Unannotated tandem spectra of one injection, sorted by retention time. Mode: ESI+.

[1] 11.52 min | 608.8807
mz	height
336.931	100
200.951	72
226.952	60
265.958	44
362.931	43
379.920	26
404.921	25
270.980	24
406.958	21
106.950	21
264.965	20
129.982	19
462.866	19
605.882	19

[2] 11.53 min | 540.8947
mz	height
200.954	100
336.930	50
265.963	41
226.954	40
362.931	21
443.916	13
158.970	13
440.325	13
353.206	12
243.937	12
437.203	12
135.003	12
242.934	12
270.988	12

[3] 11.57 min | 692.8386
mz	height
226.952	100
200.953	28
158.967	22
352.902	21
226.984	15
265.970	15
451.395	14
336.233	13
652.562	13
337.929	12
354.897	12
270.986	12
409.164	12
353.922	11

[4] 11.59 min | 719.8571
mz	height
226.952	100
430.904	34
469.912	27
430.926	26
325.219	23
267.133	21
379.910	20
175.030	19
650.908	19
608.912	19
540.252	18
404.917	18
498.916	17
227.959	17

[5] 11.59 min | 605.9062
mz	height
226.951	100
200.954	42
265.962	31
158.965	27
197.979	23
129.989	21
336.923	20
200.988	16
430.928	16
291.191	16
372.965	14
439.215	13
361.111	12
221.979	12

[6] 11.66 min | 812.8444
mz	height
226.952	100
540.893	45
265.963	34
150.124	32
469.924	31
362.923	28
537.901	28
430.913	26
404.918	26
158.963	23
270.972	21
401.944	20
608.883	19
678.920	19

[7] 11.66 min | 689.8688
mz	height
226.951	100
488.885	33
352.898	31
430.909	30
362.927	28
158.969	26
404.921	20
642.458	19
608.886	18
475.910	17
472.910	16
200.956	16
486.922	16
294.939	16

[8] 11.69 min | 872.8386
mz	height
226.950	100
430.915	61
362.923	34
158.964	34
770.836	29
294.945	28
566.904	28
227.954	19
296.991	19
702.862	18
574.377	17
325.080	16
436.289	16
732.989	16

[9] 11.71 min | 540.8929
mz	height
200.952	100
135.005	25
226.947	24
129.990	21
326.291	13
198.957	12
111.040	11
341.159	11
266.997	11
352.168	11
366.899	11
197.975	10
265.958	10
201.949	10

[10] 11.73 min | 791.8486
mz	height
226.950	100
430.908	38
362.920	36
608.877	27
158.966	21
734.844	20
227.959	19
741.923	19
584.909	18
605.923	18
494.570	16
516.983	16
634.850	16
336.927	16

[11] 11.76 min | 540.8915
mz	height
200.952	100
129.989	37
135.004	34
226.954	34
158.963	32
197.977	30
242.925	25
267.060	20
267.105	19
247.170	19
265.962	18
537.589	18
510.363	17
539.279	17

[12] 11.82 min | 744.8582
mz	height
226.951	100
472.903	47
401.936	34
430.915	34
685.449	34
227.957	31
200.959	24
265.970	23
469.927	23
540.893	22
336.933	20
404.914	18
566.893	18
542.939	17

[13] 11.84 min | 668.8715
mz	height
226.951	100
430.913	60
158.962	43
362.926	41
498.900	31
566.893	24
634.862	21
431.931	16
566.886	16
107.967	14
363.936	14
394.897	14
499.902	13
538.915	13

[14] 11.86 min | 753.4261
mz	height
685.432	100
686.430	45
226.951	24
362.929	16
687.440	12
158.978	9
294.946	8
430.908	8
711.372	8
709.377	8
688.466	6
472.899	6
200.950	6
265.960	6

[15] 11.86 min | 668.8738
mz	height
226.950	100
430.912	30
158.962	23
362.925	21
498.895	15
566.864	13
634.886	11
560.928	10
465.212	9
564.427	9
363.925	9
431.911	8
266.980	8
500.926	8

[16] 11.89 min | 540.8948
mz	height
200.951	100
129.983	26
226.950	23
336.931	22
256.193	18
158.964	17
132.987	16
108.944	15
187.125	14
282.270	14
90.973	14
130.991	12
429.288	12
340.084	11

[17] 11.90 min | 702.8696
mz	height
226.949	100
362.923	28
430.910	15
294.935	10
158.963	9
227.956	6
363.928	3
498.886	3
273.174	2
228.950	2
432.917	2
364.927	2
488.852	2
286.068	2

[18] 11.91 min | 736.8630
mz	height
226.948	100
498.894	38
430.907	36
362.923	24
702.861	19
294.936	18
566.870	16
158.961	14
634.878	14
670.733	9
336.925	9
466.217	9
378.906	9
463.081	9

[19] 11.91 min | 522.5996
mz	height
522.592	100
226.949	22
158.971	13
200.944	11
181.082	9
348.225	8
271.033	8
230.059	7
520.560	7
280.995	6
385.169	6
349.177	6
461.254	6
519.811	6

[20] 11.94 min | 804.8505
mz	height
226.950	100
430.908	68
566.888	54
362.928	37
634.868	36
498.896	32
294.932	29
158.962	26
770.858	25
149.154	24
537.942	19
702.857	19
232.886	17
259.907	16

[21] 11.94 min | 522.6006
mz	height
522.594	100
226.952	19
200.950	12
520.579	10
463.345	8
293.165	8
133.984	7
231.088	7
263.196	7
208.944	6
184.974	6
144.977	6
268.935	6
158.962	6

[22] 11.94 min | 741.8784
mz	height
265.962	100
200.951	78
226.952	69
336.929	63
430.907	34
472.901	33
158.966	28
294.944	28
401.935	23
268.956	21
333.943	20
243.938	20
132.983	19
252.106	19

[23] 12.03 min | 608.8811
mz	height
336.929	100
200.955	56
265.961	53
404.912	25
226.951	22
407.162	17
605.833	15
175.116	15
475.927	14
430.918	13
251.191	13
158.971	13
446.906	13
198.960	13

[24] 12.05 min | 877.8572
mz	height
226.954	100
430.913	52
362.930	45
158.963	44
472.904	43
336.928	32
608.866	32
469.929	29
537.914	27
265.968	21
516.509	20
439.905	20
311.308	20
682.838	19

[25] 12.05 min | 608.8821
mz	height
200.954	100
226.950	93
265.961	39
336.928	35
158.960	27
268.956	23
270.977	22
362.927	20
472.936	19
221.986	18
119.005	17
171.001	17
244.925	17
153.101	16

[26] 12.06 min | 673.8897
mz	height
200.952	100
265.962	59
226.952	47
227.955	24
447.903	18
294.917	17
269.946	17
379.927	15
129.988	15
310.908	15
401.934	15
362.927	14
309.120	14
269.034	14

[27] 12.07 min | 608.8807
mz	height
336.930	100
200.953	80
226.950	55
404.913	45
265.966	35
271.984	30
294.941	30
266.970	28
401.944	27
498.912	20
500.810	18
227.960	17
107.963	17
228.956	17

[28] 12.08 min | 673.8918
mz	height
226.952	100
200.953	70
336.927	46
265.963	36
158.964	33
605.542	23
130.988	22
362.928	21
468.275	21
498.875	21
136.109	21
560.891	21
244.939	20
365.142	20

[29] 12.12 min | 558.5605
mz	height
216.924	100
226.957	56
158.968	51
558.564	43
217.046	31
200.964	30
174.941	29
232.924	29
157.090	29
451.221	27
367.909	26
406.904	26
156.923	25
352.903	25

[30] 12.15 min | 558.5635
mz	height
558.564	100
226.953	35
298.911	23
158.964	22
434.172	20
523.311	18
510.425	18
553.354	17
230.940	16
413.345	15
218.927	15
555.881	15
525.864	15
150.980	14

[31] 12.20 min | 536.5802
mz	height
536.574	100
129.988	54
265.962	41
197.974	32
226.952	32
228.955	17
534.161	16
158.962	14
298.913	14
136.005	12
230.930	12
534.276	12
377.199	12
497.287	12

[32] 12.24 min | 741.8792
mz	height
226.951	100
265.961	82
404.915	41
336.928	35
362.926	25
401.931	24
242.925	24
200.949	22
567.887	16
470.905	16
266.959	15
363.137	14
670.662	14
158.962	14

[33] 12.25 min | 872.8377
mz	height
226.955	100
566.884	39
430.912	33
362.925	31
770.850	23
770.886	23
158.959	22
498.897	22
702.865	22
533.394	17
294.939	16
838.860	16
560.560	14
741.858	14

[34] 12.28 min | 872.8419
mz	height
226.954	100
430.915	51
362.930	49
158.966	41
498.906	37
702.868	31
566.900	21
838.824	20
771.827	20
770.863	19
447.167	18
298.037	17
482.469	16
323.216	15

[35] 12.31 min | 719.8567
mz	height
226.951	100
312.920	27
294.935	24
310.915	20
265.967	19
462.964	18
158.965	16
420.868	16
430.919	16
448.949	16
378.923	15
242.936	14
242.956	14
380.905	14

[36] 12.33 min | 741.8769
mz	height
226.954	100
265.963	41
401.941	36
200.957	28
469.928	26
362.921	24
430.919	21
228.956	20
333.952	20
336.922	19
294.933	18
378.907	17
379.919	13
197.977	12

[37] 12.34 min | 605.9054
mz	height
226.953	100
200.953	65
265.964	47
129.988	24
227.942	16
158.965	14
284.019	14
420.892	14
336.922	13
243.946	13
246.118	13
333.937	12
294.932	12
251.126	12

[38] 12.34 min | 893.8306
mz	height
226.950	100
624.849	39
158.963	30
498.912	26
362.926	26
430.914	23
307.127	20
435.108	19
401.921	18
227.002	17
265.962	17
556.868	17
634.883	17
741.917	17

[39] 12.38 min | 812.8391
mz	height
150.129	100
469.920	50
226.955	46
362.924	42
498.902	35
540.887	34
605.892	33
430.911	30
608.887	26
336.928	24
158.963	23
537.920	22
583.872	22
135.108	20

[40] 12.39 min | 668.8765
mz	height
226.951	100
362.922	47
430.912	42
566.884	28
158.964	24
634.876	21
498.903	20
294.939	17
432.934	13
431.920	10
363.926	9
434.869	9
216.921	8
600.306	8

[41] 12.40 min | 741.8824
mz	height
265.961	100
226.955	74
336.924	39
379.916	31
404.921	30
158.966	24
498.884	22
200.954	17
243.933	13
433.873	13
472.905	12
236.135	12
368.869	12
401.935	12

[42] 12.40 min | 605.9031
mz	height
226.949	100
129.987	80
200.955	63
265.963	46
158.962	44
336.931	40
198.969	20
475.892	17
379.932	17
429.280	16
318.054	15
357.191	15
310.925	15
425.035	15

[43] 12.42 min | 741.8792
mz	height
265.962	100
226.951	89
158.966	40
362.926	35
336.920	35
404.911	35
200.953	30
702.863	24
401.930	22
379.911	20
431.931	18
147.040	16
120.982	16
221.139	15

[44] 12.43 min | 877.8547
mz	height
226.950	100
158.964	34
472.898	25
362.922	23
404.918	19
401.936	19
430.911	18
336.925	17
702.855	15
263.000	14
469.927	14
566.892	14
703.871	13
243.935	13

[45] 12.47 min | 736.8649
mz	height
226.991	100
362.987	40
430.989	33
566.983	23
158.987	20
634.984	20
498.991	16
294.989	13
501.095	11
703.048	11
397.269	9
702.977	9
363.993	9
466.297	9

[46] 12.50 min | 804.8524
mz	height
226.975	100
430.959	53
634.946	52
702.940	47
362.968	47
498.946	37
770.939	23
667.940	21
227.975	19
197.997	17
447.939	17
567.018	17
294.970	16
324.179	16

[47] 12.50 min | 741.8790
mz	height
226.975	100
265.989	88
336.958	81
200.978	53
404.951	46
362.960	25
498.962	22
268.997	21
558.489	21
196.083	21
679.532	19
242.952	19
401.970	19
469.976	18

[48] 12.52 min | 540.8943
mz	height
200.959	100
270.989	36
226.958	35
135.005	34
129.991	33
158.967	27
107.970	20
243.034	17
159.986	17
420.994	17
539.311	15
265.976	15
193.094	14
411.214	14

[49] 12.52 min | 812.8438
mz	height
150.133	100
226.962	60
404.923	40
608.887	32
362.938	26
540.904	25
605.935	25
430.931	22
498.922	21
702.910	21
470.955	20
331.681	18
336.938	18
469.930	18

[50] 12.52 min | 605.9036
mz	height
200.959	100
265.973	81
226.959	60
158.969	40
336.944	26
266.965	24
160.980	16
228.966	16
290.158	16
129.990	15
361.190	15
604.229	15
200.987	15
462.408	15

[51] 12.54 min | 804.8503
mz	height
226.951	100
430.915	54
158.966	29
702.857	22
362.922	22
498.896	18
566.906	16
227.959	14
294.942	13
270.983	12
669.350	10
434.887	10
770.898	9
567.922	9

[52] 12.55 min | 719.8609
mz	height
226.951	100
242.925	41
158.963	40
362.926	29
430.917	26
255.993	20
265.964	18
523.623	18
294.959	18
401.939	17
200.957	16
541.863	16
227.959	15
312.940	15

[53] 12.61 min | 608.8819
mz	height
226.984	100
200.981	48
336.972	48
404.965	33
362.971	30
566.967	23
294.983	20
198.005	19
265.997	19
378.970	19
174.965	18
337.974	18
447.976	17
159.996	16

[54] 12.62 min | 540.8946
mz	height
200.985	100
158.986	31
226.986	27
294.993	25
106.966	23
198.001	23
133.010	20
130.003	18
327.230	18
283.334	17
378.983	17
268.984	17
229.000	16
265.993	16

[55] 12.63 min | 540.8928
mz	height
200.960	100
158.973	78
226.963	47
135.010	26
90.985	16
132.991	16
242.943	16
186.129	15
265.982	15
294.946	15
190.996	14
129.992	14
201.961	14
228.964	14

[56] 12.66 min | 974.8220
mz	height
430.910	100
226.949	64
566.886	47
634.875	46
498.895	42
362.924	32
702.862	25
431.912	16
770.837	16
567.877	14
499.905	14
568.891	12
906.753	11
381.308	8

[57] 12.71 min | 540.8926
mz	height
200.951	100
226.951	33
158.968	25
265.962	22
129.989	16
242.928	15
197.972	14
405.250	13
135.000	13
338.904	13
253.082	12
202.990	12
226.245	12
277.185	12

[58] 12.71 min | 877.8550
mz	height
226.954	100
469.930	81
430.913	62
158.964	52
540.884	37
719.841	35
608.879	29
537.914	27
336.938	25
401.935	24
242.932	23
539.248	22
538.921	21
404.916	20

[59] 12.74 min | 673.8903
mz	height
226.953	100
200.953	84
265.966	43
158.963	39
227.954	37
294.946	34
404.923	34
430.925	34
362.930	27
401.940	21
398.202	18
270.971	17
470.944	17
502.946	16

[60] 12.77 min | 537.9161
mz	height
200.954	100
129.987	76
226.953	42
158.966	41
265.962	29
472.258	20
520.594	18
285.308	17
197.984	17
302.229	17
535.336	16
227.953	15
251.119	15
535.291	15

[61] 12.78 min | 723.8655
mz	height
226.952	100
685.444	39
158.964	29
430.916	26
336.931	25
634.874	25
265.960	23
362.934	22
362.216	18
431.916	18
537.918	18
608.877	17
182.128	16
268.967	15

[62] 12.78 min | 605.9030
mz	height
200.950	100
226.953	56
265.961	55
158.964	27
243.940	26
603.402	26
197.972	25
135.005	19
336.930	18
411.379	18
432.488	18
430.924	17
90.978	16
129.983	16

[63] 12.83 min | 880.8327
mz	height
226.951	100
472.899	30
608.868	21
605.896	17
378.900	17
294.931	15
243.925	14
809.849	14
540.889	13
158.968	13
855.606	12
606.914	11
216.929	11
362.924	11

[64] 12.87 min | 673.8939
mz	height
200.984	100
226.984	79
266.002	56
362.975	40
336.984	29
430.977	23
401.988	21
158.988	20
342.149	19
268.991	19
420.936	19
434.961	18
670.638	18
130.003	17

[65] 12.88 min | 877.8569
mz	height
226.986	100
472.981	46
242.960	43
470.002	41
430.979	37
158.988	31
608.963	30
540.978	29
634.963	22
401.992	21
294.996	19
595.087	18
333.998	16
362.981	16

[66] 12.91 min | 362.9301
mz	height
158.973	100
226.965	46
90.984	18
174.165	15
159.976	13
91.986	12
230.055	11
344.348	11
240.068	10
230.081	10
318.228	9
235.149	7
232.083	7
361.259	6

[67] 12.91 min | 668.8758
mz	height
226.967	100
430.944	42
362.950	34
294.962	20
566.936	19
498.939	15
431.949	14
634.918	12
158.975	11
634.961	10
567.916	9
110.874	7
432.954	6
200.979	6

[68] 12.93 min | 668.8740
mz	height
227.000	100
363.003	52
431.007	39
499.003	22
158.997	21
567.010	14
295.003	11
158.962	7
218.974	6
404.452	5
635.011	5
380.978	5
259.967	5
432.003	5

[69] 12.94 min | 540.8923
mz	height
200.996	100
227.004	47
158.998	42
130.017	25
135.034	23
228.999	17
310.994	16
228.240	15
305.249	15
238.191	15
90.993	14
538.472	14
394.973	14
266.022	14

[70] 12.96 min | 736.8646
mz	height
227.015	100
431.033	54
363.031	42
635.049	19
159.009	16
499.037	14
567.045	13
703.077	13
382.009	9
295.028	9
703.040	8
568.061	8
473.033	8
675.440	8

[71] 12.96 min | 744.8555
mz	height
227.018	100
363.023	58
431.038	49
405.023	46
473.041	42
470.053	41
266.040	33
567.054	29
610.060	23
337.080	22
611.055	21
541.040	20
446.999	20
365.034	19

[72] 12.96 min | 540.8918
mz	height
201.007	100
266.030	36
174.992	22
227.012	19
159.009	17
198.030	14
123.114	13
130.023	13
338.020	12
207.159	12
160.013	12
538.629	11
135.042	11
337.026	10

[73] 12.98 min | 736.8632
mz	height
227.009	100
431.023	61
363.017	55
567.032	55
499.030	45
703.034	39
159.004	36
229.021	16
635.040	15
295.015	15
636.037	14
227.189	13
228.014	12
705.076	11

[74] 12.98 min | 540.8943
mz	height
201.003	100
159.006	55
227.009	34
130.022	22
266.032	18
271.047	18
397.329	18
133.028	18
337.026	18
252.196	17
363.016	17
307.148	16
492.680	16
106.975	15

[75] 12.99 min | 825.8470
mz	height
227.010	100
159.003	50
420.991	50
363.018	40
470.043	30
431.023	24
352.980	23
337.039	21
337.012	21
397.000	20
677.016	20
135.039	20
266.026	18
405.001	18

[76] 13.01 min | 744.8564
mz	height
473.007	100
227.004	91
336.997	35
363.005	31
431.013	27
541.014	26
567.005	24
470.035	24
242.978	20
499.021	19
432.042	14
474.028	14
474.003	14
402.050	14

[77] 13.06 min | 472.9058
mz	height
201.006	100
159.005	82
108.003	63
133.029	54
131.025	49
176.000	44
202.008	41
135.041	40
322.293	40
324.262	38
383.282	37
227.016	36
175.001	35
383.395	33

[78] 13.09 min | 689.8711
mz	height
227.024	100
159.016	38
431.060	38
473.056	33
677.086	33
363.047	33
421.028	32
405.038	29
567.070	28
201.019	22
295.033	20
635.085	19
406.057	15
363.097	14

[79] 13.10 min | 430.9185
mz	height
159.030	100
227.045	31
91.016	14
160.038	4
228.050	3
158.089	2
159.003	2
367.061	2
393.483	2
229.047	2
159.152	2
161.180	2
161.082	1
413.441	1

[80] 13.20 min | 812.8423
mz	height
226.989	100
472.980	50
540.983	43
430.983	38
242.966	36
473.987	30
404.996	28
227.988	23
676.990	22
158.994	20
608.981	17
498.992	15
294.981	14
308.753	14

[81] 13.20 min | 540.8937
mz	height
200.986	100
158.992	55
226.991	35
242.967	20
336.974	17
174.970	11
310.977	11
197.014	10
268.990	10
245.974	9
507.383	9
193.884	9
510.782	9
135.023	9

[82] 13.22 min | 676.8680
mz	height
200.975	100
226.976	80
336.967	72
242.955	47
362.970	42
288.954	35
430.969	32
158.982	32
382.962	18
335.945	16
306.168	15
378.948	14
446.934	14
201.979	14

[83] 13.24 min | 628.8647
mz	height
288.923	100
220.934	19
226.952	15
289.926	10
574.823	7
356.913	7
486.873	6
91.981	5
158.965	5
418.877	5
353.904	5
350.904	4
391.093	4
352.922	4

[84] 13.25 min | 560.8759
mz	height
288.923	100
220.935	56
226.950	18
158.966	17
289.927	10
350.887	8
278.899	6
216.934	6
508.841	6
159.958	6
374.873	5
198.958	5
400.958	5
162.952	5

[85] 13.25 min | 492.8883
mz	height
220.936	100
288.924	33
158.963	15
238.948	13
289.922	10
221.945	7
428.840	7
289.258	7
220.865	7
350.887	7
224.926	6
90.978	6
221.928	6
221.939	6

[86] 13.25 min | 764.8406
mz	height
424.897	100
288.924	80
226.954	68
492.877	39
220.934	36
356.907	31
289.931	26
362.920	19
418.878	19
158.963	19
603.867	17
174.932	16
446.900	16
422.918	15

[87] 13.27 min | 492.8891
mz	height
220.937	100
288.923	65
289.921	15
350.893	14
300.905	11
195.941	10
223.937	10
262.937	9
90.974	9
140.074	9
159.969	8
221.937	8
288.981	8
226.952	8

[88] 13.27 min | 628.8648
mz	height
288.924	100
220.936	31
424.896	17
226.952	14
300.911	8
418.877	8
236.904	7
287.937	7
372.892	7
289.970	7
355.881	7
446.901	6
572.846	6
484.864	6

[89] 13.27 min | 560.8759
mz	height
288.924	100
220.936	82
158.961	21
262.934	20
346.905	20
236.923	19
350.892	16
354.879	14
290.927	12
408.265	10
90.980	10
347.829	10
224.924	10
221.942	10

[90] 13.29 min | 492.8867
mz	height
220.935	100
288.923	30
404.866	18
188.976	14
336.892	13
409.851	13
214.923	12
310.887	12
90.978	11
158.971	11
328.882	11
448.847	11
238.943	10
282.897	10

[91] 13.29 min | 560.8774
mz	height
288.924	100
220.935	72
350.890	23
159.969	18
289.938	17
226.957	14
90.978	14
140.142	14
373.849	13
304.899	13
446.867	13
160.972	13
214.910	13
126.947	12

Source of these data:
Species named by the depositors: Scleractinia
Instrument: maXis
Preparation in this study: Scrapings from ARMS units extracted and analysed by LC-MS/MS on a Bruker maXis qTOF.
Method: maXis qTOF LC-MS
Material: ARMS unit scrapings
Setting: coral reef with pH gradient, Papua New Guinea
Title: Papua New Guinea pH gradient ARMS
Keywords: marine, coral, ARMS
